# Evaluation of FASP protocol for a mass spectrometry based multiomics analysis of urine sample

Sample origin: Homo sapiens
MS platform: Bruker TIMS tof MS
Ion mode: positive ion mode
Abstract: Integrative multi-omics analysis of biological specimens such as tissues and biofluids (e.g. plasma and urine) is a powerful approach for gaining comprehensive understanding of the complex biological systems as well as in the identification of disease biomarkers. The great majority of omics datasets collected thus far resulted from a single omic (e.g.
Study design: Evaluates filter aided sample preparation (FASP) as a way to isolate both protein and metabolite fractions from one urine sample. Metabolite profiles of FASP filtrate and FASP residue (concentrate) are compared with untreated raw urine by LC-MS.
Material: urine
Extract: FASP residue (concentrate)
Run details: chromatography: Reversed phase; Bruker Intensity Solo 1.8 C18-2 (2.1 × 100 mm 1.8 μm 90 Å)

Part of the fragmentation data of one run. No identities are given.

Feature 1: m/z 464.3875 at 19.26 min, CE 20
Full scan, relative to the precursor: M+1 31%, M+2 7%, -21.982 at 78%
MZ	46.065	98.055	156.136	193.175	377.194	385.650	391.210	464.387
RelativeIntensity	1	1	1	1	1	1	1	100

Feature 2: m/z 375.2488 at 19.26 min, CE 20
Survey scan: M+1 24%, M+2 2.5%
MZ	249.118	321.208	347.380	375.249
RelativeIntensity	3	3	1	100

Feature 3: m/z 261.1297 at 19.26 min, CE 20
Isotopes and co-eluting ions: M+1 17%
MZ	87.368	178.989	221.072	261.129
RelativeIntensity	5	5	5	100

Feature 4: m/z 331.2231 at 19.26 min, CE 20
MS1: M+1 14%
MZ	58.068	59.069	82.944	148.860	210.873	240.268	331.223
RelativeIntensity	100	87	13	15	13	41	75

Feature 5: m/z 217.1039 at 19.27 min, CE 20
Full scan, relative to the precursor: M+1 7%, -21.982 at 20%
MZ	56.973	65.008	66.643	111.891	169.776
RelativeIntensity	100	100	100	100	100

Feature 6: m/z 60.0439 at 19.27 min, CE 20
MZ	49.616
RelativeIntensity	100

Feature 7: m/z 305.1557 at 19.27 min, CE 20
MZ	43.043	58.066	91.053	129.068	168.919	187.492	212.236	229.889	243.806	305.156
RelativeIntensity	13	22	9	5	2	2	21	2	2	100

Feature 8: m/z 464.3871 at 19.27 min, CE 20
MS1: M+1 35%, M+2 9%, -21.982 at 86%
MZ	46.065	156.075	177.111	289.144	329.230	464.387
RelativeIntensity	1	1	1	1	1	100

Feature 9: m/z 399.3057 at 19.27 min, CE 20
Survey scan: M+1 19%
MZ	42.041	46.065	47.068	122.109	246.116	297.275	311.314	338.337	340.362	348.670	399.306
RelativeIntensity	14	37	15	2	15	10	10	16	6	2	100

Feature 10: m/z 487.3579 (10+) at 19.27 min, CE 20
MZ	45.033	46.065	50.203	59.049	61.026	96.090	109.099	113.079	132.463	152.142	158.133	176.147	198.535	253.556	266.283	359.229	424.157	424.395	425.399	442.405	443.413	443.438	487.359	489.282	489.317	489.358	489.401	489.454
RelativeIntensity	7	63	9	10	9	4	13	6	4	10	31	28	5	6	8	4	6	80	19	42	13	5	100	5	5	13	11	6

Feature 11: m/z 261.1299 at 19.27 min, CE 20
MZ	41.007	107.086	213.074	231.018	261.129
RelativeIntensity	7	25	7	7	100

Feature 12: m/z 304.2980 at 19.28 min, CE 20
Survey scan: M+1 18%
MZ	55.053	58.063	59.070	85.012	91.055	212.238	304.295
RelativeIntensity	29	44	23	7	47	73	100

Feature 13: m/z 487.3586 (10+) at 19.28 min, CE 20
MZ	44.979	46.065	46.071	57.069	60.044	75.025	158.134	160.116	165.090	176.146	177.151	189.129	266.282	350.378	408.367	424.396	425.398	426.391	427.384	442.406	443.407	487.358	489.337	489.365	490.318
RelativeIntensity	8	24	8	6	27	16	6	9	6	15	8	6	11	7	6	79	21	5	8	45	12	100	7	6	6

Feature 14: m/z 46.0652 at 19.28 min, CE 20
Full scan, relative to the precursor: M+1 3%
MZ	44.253
RelativeIntensity	100

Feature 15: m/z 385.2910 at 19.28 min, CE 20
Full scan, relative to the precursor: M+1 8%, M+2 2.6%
MZ	41.039	58.073	263.079	339.347	340.356	385.292
RelativeIntensity	36	44	7	22	15	100

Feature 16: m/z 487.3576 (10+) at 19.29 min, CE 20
MZ	46.064	57.070	75.026	81.069	158.137	176.146	177.148	203.128	266.283	312.118	424.394	425.388	425.423	426.375	442.405	443.405	456.314	487.359	489.338	489.367
RelativeIntensity	37	14	7	12	15	10	16	8	8	9	52	13	4	4	66	4	7	100	8	8

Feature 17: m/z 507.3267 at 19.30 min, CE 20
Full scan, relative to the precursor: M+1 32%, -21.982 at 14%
MZ	243.124	267.060	279.154	294.010	303.211	406.354	421.211	422.353	427.413	507.329
RelativeIntensity	24	11	5	31	12	16	21	15	5	100

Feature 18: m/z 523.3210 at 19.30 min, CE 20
MZ	96.660	121.686	147.005	252.721	306.328	318.838	350.207	404.382	483.044	523.321
RelativeIntensity	6	6	27	6	6	6	29	6	20	100

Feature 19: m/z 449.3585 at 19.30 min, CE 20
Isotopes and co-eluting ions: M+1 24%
MZ	46.065	59.902	194.004	337.229	343.133	376.181	381.304	416.042	449.359
RelativeIntensity	15	1	6	5	5	4	4	1	100

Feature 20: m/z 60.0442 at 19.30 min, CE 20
MZ	46.461
RelativeIntensity	100

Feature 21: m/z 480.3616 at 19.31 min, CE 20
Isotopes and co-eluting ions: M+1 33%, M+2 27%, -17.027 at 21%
MZ	74.096	265.043	297.155	352.323	421.243	421.330
RelativeIntensity	100	56	49	18	38	47

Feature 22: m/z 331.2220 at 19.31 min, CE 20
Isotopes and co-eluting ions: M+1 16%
MZ	58.065	59.988	331.225
RelativeIntensity	73	100	86

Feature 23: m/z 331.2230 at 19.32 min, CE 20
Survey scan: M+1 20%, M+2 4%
MZ	70.076	124.136	324.159
RelativeIntensity	100	100	100

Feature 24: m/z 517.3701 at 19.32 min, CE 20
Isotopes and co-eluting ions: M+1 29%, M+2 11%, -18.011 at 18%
MZ	46.065	60.043	76.077	180.981	222.193	316.161	347.244	383.200	443.411	473.096	517.370
RelativeIntensity	44	42	28	21	26	34	25	22	39	7	100

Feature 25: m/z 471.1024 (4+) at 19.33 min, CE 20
MZ	41.038	46.066	57.070	133.100	142.937	280.110	438.355	469.309	469.328	471.101	473.099	473.304	473.337	473.373	825.671
RelativeIntensity	19	39	100	10	13	11	9	12	11	52	23	9	56	17	21

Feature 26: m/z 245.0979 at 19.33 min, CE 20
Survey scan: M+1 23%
MZ	45.033	58.065	245.098
RelativeIntensity	100	76	95

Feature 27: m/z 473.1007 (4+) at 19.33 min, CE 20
MZ	46.066	57.069	59.990	99.223	144.014	147.975	172.116	230.244	249.069	276.646	333.777	406.369	471.358	473.102	475.101	475.307	561.028	695.530	824.055	1062.940	1090.822
RelativeIntensity	25	37	43	4	4	4	44	15	16	4	4	32	15	100	14	19	4	4	4	4	4

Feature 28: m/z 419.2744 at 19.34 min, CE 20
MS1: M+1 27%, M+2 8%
MZ	131.072	150.961	171.060	172.113	419.274
RelativeIntensity	3	1	2	3	100

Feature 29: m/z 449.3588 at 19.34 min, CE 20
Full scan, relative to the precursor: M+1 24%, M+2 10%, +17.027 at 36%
MZ	45.035	46.065	59.058	109.994	157.044	172.172	210.109	415.307	449.361
RelativeIntensity	9	4	8	2	8	8	9	2	100

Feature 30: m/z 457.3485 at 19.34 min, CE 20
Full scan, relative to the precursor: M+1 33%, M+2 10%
MZ	57.070	142.938	339.291	351.287	441.316	457.348
RelativeIntensity	8	6	6	2	9	100

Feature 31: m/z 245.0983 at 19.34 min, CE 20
MZ	43.925	78.259	184.015	198.635
RelativeIntensity	100	100	100	100

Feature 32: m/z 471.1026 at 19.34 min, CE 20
MZ	42.041	43.019	46.066	57.071	58.073	61.047	69.069	116.052	172.116	173.114	469.325	469.345	469.397	469.422	471.101
RelativeIntensity	6	18	100	71	28	7	16	13	61	12	22	14	11	18	68

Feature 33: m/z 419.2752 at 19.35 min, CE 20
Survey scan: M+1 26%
MZ	71.088	141.002	149.025	188.033	225.165	242.156	311.124	333.163	375.199	419.275
RelativeIntensity	3	4	3	1	3	5	2	3	4	100

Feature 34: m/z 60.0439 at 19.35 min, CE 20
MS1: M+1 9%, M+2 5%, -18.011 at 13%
MZ	55.016
RelativeIntensity	100

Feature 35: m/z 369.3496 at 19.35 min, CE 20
MZ	43.053	57.069	60.080	61.040	71.082	108.080	119.087	121.061	122.108	135.000	150.134	189.049	234.232	241.190	322.847	369.348
RelativeIntensity	62	91	100	48	48	45	66	96	66	82	66	39	91	45	16	62

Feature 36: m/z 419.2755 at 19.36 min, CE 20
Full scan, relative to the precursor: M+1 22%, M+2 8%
MZ	60.044	75.983	223.091	238.160	293.143	300.775	332.400	353.264	379.075	380.184	419.276
RelativeIntensity	3	3	3	1	2	1	1	3	1	2	100

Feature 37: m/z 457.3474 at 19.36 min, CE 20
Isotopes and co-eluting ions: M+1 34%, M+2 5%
MZ	58.075	142.938	218.240	343.358	346.221	424.675	428.291	457.348
RelativeIntensity	11	7	2	2	8	2	2	100

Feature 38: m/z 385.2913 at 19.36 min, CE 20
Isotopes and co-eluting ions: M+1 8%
MZ	48.912	116.890	125.129	251.147	385.292
RelativeIntensity	5	5	20	15	100

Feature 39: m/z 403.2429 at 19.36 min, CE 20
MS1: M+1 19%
MZ	55.025	193.119	247.936	283.262	403.244
RelativeIntensity	21	13	3	16	100

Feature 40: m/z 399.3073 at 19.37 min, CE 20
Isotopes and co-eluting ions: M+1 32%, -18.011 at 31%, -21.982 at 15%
MZ	46.067	60.044	67.891	71.084	100.872	297.276	298.816	320.125	340.367	399.305
RelativeIntensity	19	11	2	8	2	37	2	8	6	100
